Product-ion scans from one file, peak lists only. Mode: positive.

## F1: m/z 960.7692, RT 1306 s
55.056:1 69.067:2 89.061:2 97.102:1 309.278:100 310.280:27 311.288:3 335.289:1 353.305:2 960.767:1

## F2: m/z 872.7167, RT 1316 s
89.057:1 97.097:2 107.082:2 137.093:1 139.110:1 158.964:1 161.132:1 163.141:1 309.278:100 310.283:18 311.284:1 353.304:1

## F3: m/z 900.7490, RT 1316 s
73.975:3 237.184:1 277.220:1 309.268:3 629.514:1 675.768:2 691.842:2 749.363:1 765.307:2 767.493:3 815.588:3 834.557:4 861.680:1 900.744:100

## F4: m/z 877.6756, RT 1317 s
74.094:4 164.142:1 612.321:1 662.516:1 691.964:2 744.360:1 871.375:1 877.674:100

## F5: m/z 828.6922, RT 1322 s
83.084:1 89.055:2 105.062:1 291.276:1 309.277:100 309.705:2 310.282:24 353.298:2 828.693:47

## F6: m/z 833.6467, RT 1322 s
74.096:2 81.069:2 100.108:1 178.152:1 254.256:1 281.240:1 297.271:1 551.377:1 570.009:1 587.846:1 743.319:1 833.644:100

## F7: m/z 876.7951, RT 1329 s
74.095:100 101.117:1 102.121:3 178.164:1 604.521:3 765.409:2 797.988:1 831.676:1 834.381:2 867.170:1 869.228:1 876.801:22

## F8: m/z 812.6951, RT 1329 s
131.850:2 150.130:18 309.270:1 415.185:2 529.512:2 539.474:2 565.466:2 629.367:3 694.772:1 726.758:2 745.474:2 762.333:2 775.159:2 812.693:100

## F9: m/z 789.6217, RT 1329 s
73.917:1 281.241:1 486.254:2 508.423:1 577.765:1 789.622:100

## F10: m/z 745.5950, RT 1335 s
195.001:1 258.227:1 575.745:1 588.729:1 627.751:1 648.815:1 708.818:1 745.591:100

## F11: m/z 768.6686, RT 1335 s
74.091:1 178.154:1 309.275:2 568.939:1 727.272:1 761.278:1 761.830:1 768.667:100

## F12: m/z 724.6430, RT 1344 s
74.097:5 178.155:1 300.283:1 309.272:9 321.277:1 371.307:2 470.085:1 537.388:1 577.252:1 611.019:1 616.789:1 679.603:1 687.337:1 724.637:100

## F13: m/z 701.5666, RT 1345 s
74.092:2 311.279:1 430.903:2 431.902:1 543.889:1 568.883:1 590.301:1 614.233:3 644.775:1 649.816:1 657.846:1 658.841:1 663.626:1 701.567:100
